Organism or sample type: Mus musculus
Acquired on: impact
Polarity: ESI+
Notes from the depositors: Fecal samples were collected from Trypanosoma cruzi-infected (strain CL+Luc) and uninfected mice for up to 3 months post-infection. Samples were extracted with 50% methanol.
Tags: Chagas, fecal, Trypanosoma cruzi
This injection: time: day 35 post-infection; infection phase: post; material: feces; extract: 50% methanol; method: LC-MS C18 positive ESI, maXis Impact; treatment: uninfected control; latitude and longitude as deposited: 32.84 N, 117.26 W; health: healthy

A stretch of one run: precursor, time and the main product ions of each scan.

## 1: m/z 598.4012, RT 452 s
Dominant, above 70% of base peak: 462.2660 / 595.2921
Major, 30-70%: 117.0933 / 175.1351 / 596.3015 / 569.3801 / 337.2539 / 157.1277 / 233.1810 / 108.0905
Minor, 10-30%: 463.2691 / 569.8839 / 562.8688 / 457.3283 / 562.3691 / 131.0720 / 403.3626 / 99.0848 / 361.1892 / 115.0775 / 389.3053 / 123.0482

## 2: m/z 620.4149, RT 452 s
Dominant, above 70% of base peak: 540.0045
Major, 30-70%: 477.9880
Minor, 10-30%: 558.0150 / 117.0960 / 455.9880 / 165.0948 / 413.9782 / 175.1368 / 475.9940 / 87.0482 / 541.0052 / 591.3960 / 393.9699 / 157.1271 / 591.8911 / 331.9469 / 351.9614 / 99.0851 / 347.1718 / 502.2613 / 520.2649 / 415.9737

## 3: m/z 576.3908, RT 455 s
Dominant, above 70% of base peak: 99.0851 / 175.1363 / 157.1263
Major, 30-70%: 87.0491 / 375.2037 / 108.0900 / 117.0953 / 276.0704 / 103.0433 / 547.3732 / 547.8629 / 235.2107 / 115.0791 / 433.2502 / 491.2790 / 549.3287 / 313.1969 / 233.1755
Minor, 10-30%: 317.1511 / 158.1308 / 253.2188 / 389.2472

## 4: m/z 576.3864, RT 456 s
Dominant, above 70% of base peak: 175.1349 / 117.0933 / 547.3678 / 103.0431
Major, 30-70%: 375.1975 / 276.0693 / 547.8613 / 205.1084 / 108.0893 / 235.2035 / 87.0482 / 491.2841 / 101.0991 / 204.1114 / 549.3270 / 331.2145 / 376.2091 / 89.0641 / 126.0303 / 217.2036

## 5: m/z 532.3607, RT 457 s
Dominant, above 70% of base peak: 496.3297
Major, 30-70%: 496.8308
Minor, 10-30%: 117.0953 / 497.3329 / 497.8336 / 175.1395 / 184.0774

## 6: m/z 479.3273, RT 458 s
Dominant, above 70% of base peak: 395.2569
Major, 30-70%: 165.0947 / 327.1965 / 396.2628
Minor, 10-30%: 461.3016 / 191.1127 / 315.2277 / 187.0410 / 341.3083 / 205.1274 / 287.2037 / 133.1042

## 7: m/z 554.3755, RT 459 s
Dominant, above 70% of base peak: 525.3560
Major, 30-70%: 525.8513 / 526.3576
Minor, 10-30%: 133.0885 / 447.2589 / 131.0735 / 87.0487 / 331.1828

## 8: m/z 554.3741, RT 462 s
Dominant, above 70% of base peak: 525.3544 / 525.8578
Major, 30-70%: 331.1732 / 123.1227 / 517.2907

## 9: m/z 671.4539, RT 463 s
Dominant, above 70% of base peak: 117.0949 / 175.1370
Major, 30-70%: 103.0434 / 157.1262 / 348.2939 / 233.1754 / 99.0845 / 642.9214 / 349.2909
Minor, 10-30%: 131.0765 / 255.1567 / 147.0720 / 108.0912 / 642.4379 / 87.0478 / 635.4178 / 137.1116 / 187.1053 / 157.1077 / 133.0910 / 643.4319 / 118.0997

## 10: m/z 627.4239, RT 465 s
Dominant, above 70% of base peak: 117.0943 / 175.1368
Major, 30-70%: 624.0363 / 108.0906 / 233.1793 / 598.3945
Minor, 10-30%: 598.8997 / 87.0481 / 303.1423 / 99.0830 / 157.1270 / 348.2907 / 361.1884 / 103.0433 / 477.2832 / 335.1961 / 371.2441 / 163.0959 / 599.4050 / 419.2267 / 131.0751 / 625.3275

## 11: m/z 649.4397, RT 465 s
Dominant, above 70% of base peak: 117.0954 / 647.3428 / 175.1382
Major, 30-70%: 108.0894 / 157.1249 / 620.4222 / 99.0846 / 233.1770 / 87.0468 / 103.0421 / 521.2986 / 471.3845
Minor, 10-30%: 647.4108 / 620.9061 / 347.1706 / 579.3357 / 405.2125 / 463.2520 / 637.3687 / 115.0778 / 613.4075 / 335.2634

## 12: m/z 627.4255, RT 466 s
Dominant, above 70% of base peak: 117.0947 / 175.1342
Major, 30-70%: 87.0484 / 598.3964 / 233.1808 / 99.0858 / 598.9081 / 624.0328 / 108.0898 / 477.2694 / 157.1256 / 303.1477 / 419.2276
Minor, 10-30%: 79.0721 / 147.0715 / 186.1278 / 591.3901 / 361.1872 / 313.2039 / 591.8965 / 81.0373 / 535.3117

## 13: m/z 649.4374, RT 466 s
Dominant, above 70% of base peak: 471.3837
Major, 30-70%: 117.0949 / 620.4199 / 472.3925 / 647.4297
Minor, 10-30%: 108.0900 / 175.1382 / 389.2552 / 463.2555 / 405.2131 / 87.0491 / 103.0442 / 157.1280 / 579.3449 / 313.1983 / 647.3476 / 637.3758 / 620.9240 / 646.4252 / 613.4177 / 215.1482 / 473.3931

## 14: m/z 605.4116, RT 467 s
Dominant, above 70% of base peak: 165.0943
Minor, 10-30%: 431.3912
Trace, below 10%: 117.0950 / 166.0987 / 87.0482 / 175.1367 / 157.1262 / 99.0863 / 433.2416 / 576.3845 / 108.0901 / 576.8885 / 491.2808 / 233.1781 / 103.0452

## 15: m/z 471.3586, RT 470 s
Dominant, above 70% of base peak: 321.2796
Minor, 10-30%: 322.2821
Trace, below 10%: 149.1033

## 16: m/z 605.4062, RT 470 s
Dominant, above 70% of base peak: 165.0935
Major, 30-70%: 117.0950
Minor, 10-30%: 576.3777 / 175.1387 / 317.1507 / 603.3893 / 166.0986 / 87.0482 / 576.8718 / 389.2487
Trace, below 10%: 99.0839

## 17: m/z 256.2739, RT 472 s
Dominant, above 70% of base peak: 88.0804
Major, 30-70%: 102.0948
Minor, 10-30%: 116.1082 / 200.2063 / 144.1417 / 186.1915 / 158.1594

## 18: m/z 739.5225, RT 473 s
Dominant, above 70% of base peak: 263.1417 / 459.3600
Major, 30-70%: 86.1012 / 120.0849 / 116.0745 / 737.4866
Minor, 10-30%: 737.9916 / 460.3636 / 233.1692 / 264.1469 / 261.1615 / 346.2778 / 364.2877 / 477.3733
Trace, below 10%: 624.4387 / 117.0946 / 336.2937 / 376.2305 / 478.3765 / 175.1374 / 87.1037 / 121.0875

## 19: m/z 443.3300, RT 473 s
Dominant, above 70% of base peak: 151.0792
Major, 30-70%: 149.1000 / 191.1104
Minor, 10-30%: 205.1264 / 152.0816
Trace, below 10%: 177.0961 / 165.0962 / 192.1144 / 443.3292 / 107.0904 / 215.1835 / 206.1315 / 135.0842 / 189.0957 / 135.1209 / 109.1071 / 149.1366 / 95.0892 / 105.0750 / 163.1169 / 123.0845 / 150.1045

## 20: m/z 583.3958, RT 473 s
Dominant, above 70% of base peak: 554.3706
Major, 30-70%: 554.8759 / 301.1607 / 145.0908 / 117.0610 / 140.0732 / 395.3515 / 563.3417 / 131.0768 / 389.2163 / 331.1713 / 117.0977

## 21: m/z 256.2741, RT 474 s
Dominant, above 70% of base peak: 88.0804 / 102.0960
Major, 30-70%: 116.1116
Minor, 10-30%: 144.1437 / 130.1264 / 158.1558 / 95.0910 / 100.0788 / 74.0656 / 135.1224 / 172.1722
Trace, below 10%: 186.1888 / 103.0999

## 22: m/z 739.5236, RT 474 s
Dominant, above 70% of base peak: 737.4884 / 737.9888
Major, 30-70%: 263.1422 / 459.3601 / 86.1007 / 120.0845
Minor, 10-30%: 116.0753 / 346.2747 / 460.3632 / 233.1708
Trace, below 10%: 117.0936 / 261.1643 / 264.1438 / 477.3702 / 175.1366 / 364.2870 / 108.0910 / 365.2874 / 133.0903 / 157.1272 / 336.2948 / 115.0803

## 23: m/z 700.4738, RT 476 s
Dominant, above 70% of base peak: 117.0958 / 175.1370
Major, 30-70%: 87.0484 / 108.0920 / 157.1263 / 99.0846 / 233.1755
Minor, 10-30%: 103.0438 / 115.0797 / 671.4328 / 157.1067 / 449.2366 / 507.2760 / 672.4625 / 89.0645 / 681.3993 / 166.1322 / 118.0999 / 235.1215 / 313.2025 / 391.1956 / 131.0759

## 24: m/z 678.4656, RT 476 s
Dominant, above 70% of base peak: 117.0943
Major, 30-70%: 175.1354 / 649.4360 / 157.1259
Minor, 10-30%: 233.1807 / 115.0788 / 99.0836 / 207.1262 / 108.0913 / 133.0899 / 87.0517 / 291.2201 / 131.0731 / 186.1300 / 676.4536 / 463.2544 / 81.0355 / 313.1970 / 235.1195

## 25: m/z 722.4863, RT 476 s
Dominant, above 70% of base peak: 117.0947 / 175.1387
Major, 30-70%: 108.0909 / 103.0445 / 233.1767 / 186.1283 / 538.5229 / 697.4349 / 313.1981 / 693.4567
Minor, 10-30%: 157.1216 / 87.0485 / 115.0764 / 215.1575 / 133.0901 / 131.0726 / 331.2214 / 447.2884 / 157.1077 / 180.0931 / 720.4591 / 389.2537

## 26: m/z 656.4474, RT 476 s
Dominant, above 70% of base peak: 117.0957
Major, 30-70%: 175.1370 / 157.1281 / 103.0432 / 99.0857 / 87.0477 / 627.4204
Minor, 10-30%: 115.0802 / 653.4085 / 627.9189 / 137.1092 / 233.1772 / 654.4037 / 620.4179 / 651.3955 / 389.2470 / 108.0908 / 133.0875 / 593.3488 / 231.1702 / 419.2210

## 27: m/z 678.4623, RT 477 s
Dominant, above 70% of base peak: 117.0948
Major, 30-70%: 175.1370 / 115.0799 / 108.0911 / 99.0837 / 233.1794 / 87.0494 / 649.9376
Minor, 10-30%: 649.4317 / 137.1096 / 103.0440 / 637.3843 / 389.2545 / 521.2896 / 157.1234 / 133.0884 / 579.3273 / 186.1265 / 405.2135 / 447.2917 / 675.4272 / 131.0748

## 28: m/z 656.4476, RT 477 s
Dominant, above 70% of base peak: 117.0948
Major, 30-70%: 175.1368 / 87.0496 / 627.4139
Minor, 10-30%: 108.0900 / 157.1261 / 653.4060 / 233.1772 / 99.0857 / 654.3972 / 137.1117 / 103.0426 / 291.2204 / 303.1443 / 157.1071 / 147.0698 / 593.3516 / 133.0900 / 628.4299 / 627.9200 / 115.0780 / 186.1262

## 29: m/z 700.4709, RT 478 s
Dominant, above 70% of base peak: 117.0951
Major, 30-70%: 175.1344 / 115.0797 / 108.0914 / 103.0422 / 233.1811 / 184.0764
Minor, 10-30%: 131.0751 / 99.0845 / 157.1271 / 509.2891 / 565.3198 / 698.4774 / 671.4441 / 449.2433 / 133.0901 / 255.1575 / 389.2443

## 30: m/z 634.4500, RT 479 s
Dominant, above 70% of base peak: 108.0896 / 117.0938 / 87.0488
Major, 30-70%: 175.1384 / 157.1254 / 605.4124 / 115.0794 / 103.0432 / 99.0852
Minor, 10-30%: 137.1105 / 607.3703 / 605.9157 / 538.5226 / 233.1769 / 549.3326 / 491.2860 / 375.2022 / 631.4144 / 550.3282

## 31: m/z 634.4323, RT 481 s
Dominant, above 70% of base peak: 117.0951 / 605.4082
Major, 30-70%: 175.1359 / 233.1778 / 538.5178 / 605.9049 / 137.1116 / 103.0448 / 491.2828 / 87.0478 / 108.0905 / 607.3601 / 166.1329 / 115.0816 / 157.1112
Minor, 10-30%: 375.2013 / 631.4112 / 447.2994 / 433.2462 / 99.0841 / 632.4573 / 147.0723

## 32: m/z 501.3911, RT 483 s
Dominant, above 70% of base peak: 499.3766
Major, 30-70%: 499.3369 / 499.2928 / 498.3658
Minor, 10-30%: 222.0615

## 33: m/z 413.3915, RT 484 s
Dominant, above 70% of base peak: 149.1003
Major, 30-70%: 189.1306
Minor, 10-30%: 151.0794 / 150.1034 / 175.1152
Trace, below 10%: 190.1360 / 203.1479 / 191.1132

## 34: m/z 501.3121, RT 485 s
Dominant, above 70% of base peak: 499.3405
Trace, below 10%: 499.2682 / 498.3483

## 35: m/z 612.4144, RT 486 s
Dominant, above 70% of base peak: 609.3438 / 140.0729 / 583.3882 / 335.1677
Major, 30-70%: 485.3675 / 583.8922 / 157.1067 / 132.1060 / 563.3434 / 610.3464 / 389.2184 / 486.3621 / 591.4056 / 487.3065 / 334.1556

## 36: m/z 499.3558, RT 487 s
Dominant, above 70% of base peak: 497.2791 / 497.3596 / 481.3304
Minor, 10-30%: 441.2129 / 321.2807 / 483.3486 / 484.3483

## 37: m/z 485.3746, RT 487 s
Dominant, above 70% of base peak: 321.2790
Major, 30-70%: 483.3799
Minor, 10-30%: 322.2813 / 482.3742
Trace, below 10%: 482.2638 / 321.2222 / 470.3616

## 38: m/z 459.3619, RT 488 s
Dominant, above 70% of base peak: 165.0945
Minor, 10-30%: 205.1254 / 457.3480
Trace, below 10%: 177.0955 / 149.1001 / 191.1089 / 166.0976 / 163.1171 / 121.1054 / 197.0845 / 443.3521 / 219.1408 / 203.1465 / 109.1051 / 203.1097 / 137.1010 / 95.0902 / 175.1114 / 441.3395 / 217.1242 / 189.1305 / 413.3409

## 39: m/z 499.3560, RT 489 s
Dominant, above 70% of base peak: 497.2812
Major, 30-70%: 497.3602
Minor, 10-30%: 441.2135 / 481.3262 / 372.2869 / 496.3273

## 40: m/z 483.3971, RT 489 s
Dominant, above 70% of base peak: 481.3656 / 481.2585
Major, 30-70%: 321.2783
Minor, 10-30%: 322.2841 / 399.3297
Trace, below 10%: 451.3628 / 331.2646 / 480.3149

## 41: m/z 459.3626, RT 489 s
Dominant, above 70% of base peak: 165.0949
Major, 30-70%: 457.3487
Minor, 10-30%: 205.1273 / 197.0863 / 121.1060 / 166.0976 / 109.1047 / 149.1005 / 457.3022 / 135.1194 / 107.0886 / 177.0950
Trace, below 10%: 191.1101 / 459.3593 / 133.1049 / 149.1369 / 163.1505 / 219.1421 / 441.3477 / 231.1435 / 95.0907 / 203.1095

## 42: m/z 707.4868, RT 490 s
Dominant, above 70% of base peak: 175.1373 / 117.0950
Major, 30-70%: 87.0474 / 137.1106 / 184.0766 / 233.1780 / 108.0897 / 157.1074 / 115.0786 / 405.2136
Minor, 10-30%: 705.3837 / 99.0846 / 389.2505 / 103.0417 / 215.1465 / 705.4919 / 131.0750 / 637.3793 / 291.2154 / 580.3356 / 521.2942 / 313.1971

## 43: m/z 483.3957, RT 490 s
Dominant, above 70% of base peak: 481.3669
Major, 30-70%: 321.2786
Minor, 10-30%: 481.2596
Trace, below 10%: 399.3262 / 322.2786 / 453.3722 / 466.3730 / 331.2650 / 451.3538

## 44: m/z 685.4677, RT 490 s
Dominant, above 70% of base peak: 117.0960
Major, 30-70%: 108.0907 / 175.1351 / 186.1270 / 157.1249
Minor, 10-30%: 447.2931 / 477.2645 / 233.1767 / 87.0487 / 115.0803 / 419.2234 / 651.3897 / 656.4434 / 137.1105 / 103.0425 / 313.2031 / 163.0992 / 389.2433 / 99.0852 / 159.1407 / 131.0740 / 503.3198

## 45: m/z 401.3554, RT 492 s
Dominant, above 70% of base peak: 109.0689
Major, 30-70%: 97.0693
Minor, 10-30%: 383.3333 / 299.2402 / 123.0848 / 95.0897 / 147.1203
Trace, below 10%: 149.1360 / 365.3231 / 161.1364 / 177.1319 / 110.0720 / 159.1207 / 121.1053 / 384.3375 / 135.1205 / 133.1052 / 109.1053 / 271.2090 / 119.0896 / 107.0895 / 145.1049

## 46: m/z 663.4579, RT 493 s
Dominant, above 70% of base peak: 108.0896 / 117.0958 / 661.4667 / 175.1368 / 137.1123
Major, 30-70%: 634.4263 / 87.0485 / 157.1242 / 233.1805 / 375.1982 / 99.0843 / 661.3677 / 103.0435 / 255.1614 / 313.2002
Minor, 10-30%: 115.0796 / 627.4130 / 607.3679 / 447.2909 / 119.0933 / 433.2410 / 639.0037

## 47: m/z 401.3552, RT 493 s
Dominant, above 70% of base peak: 109.0690
Major, 30-70%: 97.0690
Minor, 10-30%: 383.3336 / 123.0847 / 299.2393
Trace, below 10%: 147.1205 / 135.1208 / 95.0901 / 121.1052 / 110.0726 / 133.1051 / 177.1314 / 81.0748 / 149.1365 / 161.1367 / 159.1207 / 109.1051 / 123.1213 / 107.0895 / 145.1051 / 175.1517 / 163.1160

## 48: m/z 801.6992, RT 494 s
Dominant, above 70% of base peak: 401.3439
Minor, 10-30%: 402.3475 / 383.3331
Trace, below 10%: 403.3507 / 97.0695 / 109.0694

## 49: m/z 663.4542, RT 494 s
Dominant, above 70% of base peak: 661.4600 / 175.1367 / 634.4229
Major, 30-70%: 117.0932 / 233.1778 / 375.2000 / 115.0786 / 157.1254
Minor, 10-30%: 99.0854 / 634.9408 / 635.4241 / 433.2415 / 660.4222 / 108.0908

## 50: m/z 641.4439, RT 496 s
Dominant, above 70% of base peak: 117.0956 / 612.4191 / 612.9178 / 175.1362
Major, 30-70%: 542.2555 / 99.0854 / 389.2550 / 137.1106 / 108.0892 / 157.1260 / 233.1817 / 581.3879 / 135.1189 / 89.0654 / 613.4117 / 87.0467 / 639.4117

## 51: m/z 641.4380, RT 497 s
Dominant, above 70% of base peak: 612.4162
Major, 30-70%: 117.0959 / 612.9178 / 233.1801 / 175.1354 / 505.2992 / 542.2527 / 505.3322 / 613.4169
Minor, 10-30%: 313.1999 / 621.3812 / 581.7166 / 89.0646 / 117.0589 / 103.0436 / 93.0733 / 429.2830 / 563.3445 / 115.0817 / 639.4424

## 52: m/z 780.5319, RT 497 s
Dominant, above 70% of base peak: 117.0958 / 175.1359
Major, 30-70%: 108.0892 / 115.0793 / 87.0471 / 99.0841 / 233.1788 / 389.2547 / 157.1253 / 157.1071
Minor, 10-30%: 103.0462 / 313.1946 / 694.0027 / 667.3919 / 505.3430 / 166.1294 / 137.1123 / 621.4236 / 447.2924 / 751.5000 / 133.0901 / 331.2076

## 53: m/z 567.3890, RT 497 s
Dominant, above 70% of base peak: 115.0785 / 565.3574
Major, 30-70%: 117.0963 / 157.1268 / 447.2940 / 255.1582 / 481.2670 / 184.0809 / 371.2436

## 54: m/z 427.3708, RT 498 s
Dominant, above 70% of base peak: 165.0945
Minor, 10-30%: 205.1255 / 149.1013 / 177.0920 / 166.0974 / 191.1106
Trace, below 10%: 163.1160 / 203.1098 / 219.1418 / 109.1040 / 189.0950 / 137.1005 / 189.1289 / 135.0835 / 204.1184 / 217.1264

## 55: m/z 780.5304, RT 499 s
Dominant, above 70% of base peak: 117.0964
Major, 30-70%: 175.1352 / 108.0905 / 115.0793 / 485.3562 / 233.1788 / 99.0834 / 389.2518 / 157.1233
Minor, 10-30%: 137.1134 / 133.0877 / 486.3652 / 157.1071 / 131.0745 / 313.2028 / 447.2939 / 186.1257 / 725.4470 / 291.2233 / 371.2470 / 609.3462 / 89.0629

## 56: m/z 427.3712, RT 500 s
Dominant, above 70% of base peak: 165.0947
Minor, 10-30%: 149.1004 / 177.0962 / 166.0977 / 205.1256 / 203.1102
Trace, below 10%: 163.1156 / 191.1104 / 137.0999 / 219.1400 / 175.1146 / 189.0954 / 206.1300 / 204.1158 / 201.1302 / 189.1297 / 83.0904 / 109.1046 / 177.1309

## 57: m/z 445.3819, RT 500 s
Dominant, above 70% of base peak: 165.0948
Minor, 10-30%: 149.0993 / 177.0942 / 166.0995 / 191.1107 / 205.1237 / 427.3584 / 203.1085 / 83.0883
Trace, below 10%: 163.1154 / 219.1421 / 217.1263 / 189.0930 / 231.1416 / 245.1553 / 203.1489 / 175.1153 / 93.0740 / 173.0978 / 149.1345 / 95.0913 / 303.2411

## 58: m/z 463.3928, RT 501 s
Dominant, above 70% of base peak: 165.0952
Minor, 10-30%: 427.3592 / 205.1254 / 191.1092 / 166.0981 / 149.1004 / 177.0943 / 163.1150
Trace, below 10%: 219.1415 / 203.1100 / 428.3649 / 231.1410 / 289.2209 / 203.1472 / 95.0900 / 345.2856 / 189.1298 / 233.1548 / 97.1059 / 139.0792 / 217.1240 / 83.0914

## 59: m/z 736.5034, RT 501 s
Dominant, above 70% of base peak: 117.0952 / 175.1358
Major, 30-70%: 108.0899 / 157.1258 / 233.1786 / 87.0488 / 447.2933 / 115.0787 / 99.0836 / 157.1069
Minor, 10-30%: 137.1113 / 131.0734 / 186.1276 / 438.2886 / 505.3369 / 409.2737 / 467.3173 / 707.4805 / 467.8133 / 637.3831 / 707.9752 / 371.2415

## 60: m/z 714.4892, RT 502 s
Dominant, above 70% of base peak: 117.0954 / 175.1354
Major, 30-70%: 108.0902 / 99.0845 / 87.0489 / 157.1265
Minor, 10-30%: 685.9623 / 103.0434 / 361.1815 / 157.1095 / 115.0789 / 709.4338 / 233.1772 / 419.2246 / 389.2587 / 685.4553 / 593.3732 / 651.3935 / 447.2992 / 306.2826 / 535.2990 / 291.2133

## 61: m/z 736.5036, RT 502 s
Dominant, above 70% of base peak: 117.0959
Major, 30-70%: 175.1367 / 108.0908 / 233.1763 / 103.0438 / 157.1257 / 447.2940
Minor, 10-30%: 87.0480 / 115.0789 / 695.4131 / 467.3151 / 389.2516 / 405.2102 / 313.1987 / 99.0854 / 505.3357 / 438.2876 / 679.4707 / 521.2949 / 347.1684 / 438.7970 / 186.1260

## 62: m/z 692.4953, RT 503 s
Dominant, above 70% of base peak: 175.1375 / 117.0956 / 108.0885
Major, 30-70%: 87.0495 / 233.1798 / 157.1242 / 184.0778 / 137.1108 / 663.4493
Minor, 10-30%: 447.2970 / 99.0824 / 115.0803 / 166.1321 / 103.0436 / 215.1648 / 161.0867 / 101.1002 / 665.3986 / 375.2062

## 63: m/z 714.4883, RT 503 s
Dominant, above 70% of base peak: 117.0942
Major, 30-70%: 108.0899 / 175.1349 / 157.1284 / 389.2534 / 99.0862 / 593.3540 / 233.1824 / 103.0431 / 157.1042 / 685.4666 / 535.3075 / 361.1873
Minor, 10-30%: 115.0813 / 447.2921 / 477.2710 / 87.0477 / 131.0727 / 419.2255 / 137.1102 / 651.3937 / 306.2826
